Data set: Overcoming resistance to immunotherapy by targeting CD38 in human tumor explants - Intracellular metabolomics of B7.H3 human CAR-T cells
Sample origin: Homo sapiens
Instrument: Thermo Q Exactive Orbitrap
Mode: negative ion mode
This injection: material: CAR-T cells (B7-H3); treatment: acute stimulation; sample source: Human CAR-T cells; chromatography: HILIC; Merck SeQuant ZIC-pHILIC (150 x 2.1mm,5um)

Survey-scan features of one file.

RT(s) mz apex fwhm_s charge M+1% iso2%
659 210.972 2.2e5 15 - - -
659 194.905 1.8e5 17 - - -
660 185.009 1.1e6 12 1 9 -
660 257.030 6.4e5 13 - - -
660 266.087 3.4e5 10 - - -
660 289.032 2.8e5 12 - - -
660 465.088 1.9e5 12 - - -
660 380.063 1.8e5 30 - - -
660 549.937 1.5e5 16 - - -
661 201.004 8.4e5 12 - - -
661 247.045 4.2e5 30 - - -
661 367.051 3.7e5 10 - - -
661 186.004 3.0e5 8 - - -
661 281.051 2.0e5 15 - - -
661 270.025 1.8e5 12 - - -
661 249.061 1.7e5 16 - - -
661 259.056 1.6e5 12 - - -
663 273.024 4.8e5 12 - - -
663 305.062 4.5e5 12 - - -
663 395.063 4.5e5 14 - - -
663 146.993 4.4e5 7 - - -
663 344.073 2.8e5 14 - - -
663 307.030 2.5e5 15 - - -
663 181.025 2.1e5 9 - - -
664 149.009 5.2e5 9 - - -
664 245.125 2.6e5 10 - - -
664 476.072 1.6e5 8 - - -
665 425.038 1.1e6 8 1 14 -
665 477.068 5.1e5 9 - - -
665 466.942 4.3e5 9 - - -
665 348.955 2.6e5 24 - - -
665 118.014 2.3e5 10 - - -
665 227.030 2.0e5 7 - - -
666 335.157 1.4e6 13 1 14 -
666 406.031 5.1e5 22 - - -
666 135.022 3.7e5 5 - - -
666 349.021 3.2e5 7 - - -
666 365.016 2.8e5 12 - - -
666 381.047 2.4e5 22 - - -
666 94.984 1.6e5 19 - - -
667 135.023 1.3e6 8 - - -
667 392.015 1.2e6 10 - - -
667 402.994 1.1e6 13 - - -
667 390.954 4.5e5 15 - - -
667 328.936 4.1e5 17 - - -
667 135.070 3.7e5 10 - - -
667 326.973 3.1e5 13 - - -
667 244.970 2.6e5 15 - - -
667 173.104 2.3e5 13 - - -
667 321.026 1.9e5 7 - - -
668 556.977 2.2e5 10 - - -
668 135.010 2.2e5 9 - - -
670 422.998 1.1e6 9 - - -
670 88.988 1.0e6 6 - - -
670 161.026 4.3e5 17 - - -
670 378.036 3.7e5 20 - - -
670 346.055 3.6e5 17 - - -
670 346.947 3.1e5 15 - - -
670 135.046 2.8e5 7 - - -
670 172.985 2.8e5 19 - - -
670 227.201 1.8e5 10 - - -
671 306.051 4.7e5 13 - - -
671 282.019 2.9e5 13 - - -
671 311.990 2.7e5 27 - - -
671 422.790 2.5e5 12 - - -
671 667.022 2.3e5 8 - - -
671 328.030 1.7e5 15 - - -
671 403.998 1.6e5 8 - - -
672 474.974 5.8e5 10 - - -
672 480.981 4.6e5 23 - - -
672 105.757 4.6e5 14 - - -
672 452.992 4.3e5 12 - - -
672 534.968 3.0e5 14 - - -
672 312.984 1.9e5 22 - - -
673 309.991 1.2e6 29 - - -
673 445.003 4.4e5 13 - - -
673 72.993 3.7e5 14 - - -
673 363.087 2.7e5 24 - - -
673 735.985 2.5e5 12 - - -
673 500.999 2.0e5 19 - - -
673 466.986 2.0e5 14 - - -
674 416.039 5.1e5 17 1 35 -
674 135.071 4.6e5 12 - - -
674 479.107 3.8e5 17 - - -
674 689.006 2.9e5 9 - - -
674 94.993 2.1e5 27 - - -
675 135.025 1.1e6 21 - - -
675 350.041 6.9e5 22 - - -
675 134.047 6.5e5 37 - - -
675 134.989 4.1e5 6 - - -
675 207.004 3.7e5 16 - - -
675 423.257 2.9e5 10 - - -
675 294.082 2.5e5 14 - - -
675 207.006 2.4e5 7 - - -
675 208.046 2.2e5 10 - - -
675 578.092 2.1e5 10 - - -
675 233.010 1.9e5 30 - - -
675 130.051 1.6e5 9 - - -
677 338.072 9.4e5 16 1 13 -
677 88.988 9.4e5 9 - - -
677 363.067 6.9e5 17 1 22 -
677 291.083 4.9e5 12 - - -
677 278.056 3.4e5 17 - - -
677 352.040 2.9e5 23 - - -
677 392.027 2.6e5 8 - - -
677 554.080 1.8e5 19 - - -
677 154.996 1.6e5 9 - - -
678 114.019 3.5e5 16 - - -
678 207.024 2.8e5 10 - - -
678 306.939 2.2e5 22 - - -
678 140.982 2.2e5 23 - - -
678 250.978 1.9e5 35 - - -
679 321.026 2.2e5 10 - - -
680 362.050 3.1e5 13 - - -
680 321.046 2.9e5 37 - - -
680 123.056 1.7e5 9 - - -
681 335.073 4.4e5 15 - - -
681 333.057 2.0e5 16 - - -
682 206.988 3.6e5 42 - - -
682 313.019 2.8e5 8 - - -
682 256.046 2.1e5 14 - - -
682 303.083 1.5e5 12 - - -
684 95.980 1.1e6 35 - - -
684 395.027 5.6e5 17 - - -
684 135.047 1.9e5 6 - - -
684 290.970 1.7e5 29 - - -
684 240.002 1.5e5 7 - - -
685 259.022 1.3e6 11 1 8 -
685 117.019 5.4e5 8 - - -
685 179.019 3.3e5 14 - - -
685 184.985 2.2e5 18 - - -
685 362.997 2.0e5 8 - - -
685 510.949 1.6e5 23 - - -
686 267.035 4.0e5 11 - - -
686 135.945 1.6e5 78 - - -
686 428.084 1.6e5 12 - - -
687 316.980 8.2e5 30 1 17 -
687 425.080 5.6e5 12 1 15 -
687 432.091 4.3e5 12 - - -
687 425.038 4.2e5 14 - - -
687 247.045 2.2e5 13 - - -
687 509.058 2.1e5 13 - - -
687 249.061 1.8e5 15 - - -
687 465.946 1.7e5 21 - - -
688 201.051 1.3e6 11 1 8 -
688 387.969 6.7e5 26 - - -
688 135.025 6.6e5 15 - - -
688 429.087 5.5e5 11 - - -
688 466.942 5.4e5 22 - - -
688 238.007 5.0e5 35 - - -
688 293.051 4.6e5 29 - - -
688 363.037 3.5e5 16 - - -
688 245.041 3.3e5 12 - - -
688 417.058 2.6e5 9 - - -
688 315.984 2.5e5 27 - - -
688 229.999 1.5e5 22 - - -
689 241.011 6.2e5 11 - - -
689 402.011 2.8e5 12 - - -
689 270.025 2.4e5 11 - - -
689 255.014 1.6e5 12 - - -
691 341.072 6.0e5 13 1 14 -
691 426.021 2.4e5 47 - - -
692 117.019 7.4e5 21 - - -
692 194.996 2.4e5 42 - - -
692 135.072 2.4e5 16 - - -
693 421.006 2.5e5 15 - - -
693 185.045 2.1e5 12 - - -
693 440.132 1.9e5 14 - - -
694 161.009 6.2e5 23 - - -
694 275.040 5.5e5 27 1 15 -
695 206.030 2.0e5 16 - - -
696 75.009 9.8e5 29 - - -
696 289.067 9.6e5 11 1 12 -
696 257.030 8.9e5 13 1 10 -
696 335.042 7.9e5 15 1 14 -
696 334.010 6.9e5 9 - - -
696 271.056 4.0e5 12 - - -
696 299.953 4.0e5 11 - - -
696 170.009 3.1e5 22 - - -
696 263.021 2.7e5 9 - - -
696 334.046 1.8e5 18 - - -
698 222.972 9.0e5 13 - - -
698 235.045 7.0e5 19 1 12 -
698 245.030 6.3e5 27 1 13 -
698 177.986 3.9e5 11 - - -
698 365.016 2.8e5 9 - - -
698 310.901 2.7e5 11 - - -
698 292.891 2.5e5 7 - - -
698 221.975 2.3e5 11 - - -
698 370.868 2.0e5 8 - - -
698 256.959 1.7e5 11 - - -
699 344.073 4.6e5 11 - - -
699 378.927 3.4e5 12 - - -
699 282.993 3.3e5 21 - - -
699 301.948 2.0e5 12 - - -
700 252.982 3.1e5 12 - - -
701 335.073 3.6e5 14 - - -
701 242.030 3.3e5 14 - - -
702 215.019 2.1e5 23 - - -
703 95.980 8.2e5 5 - - -
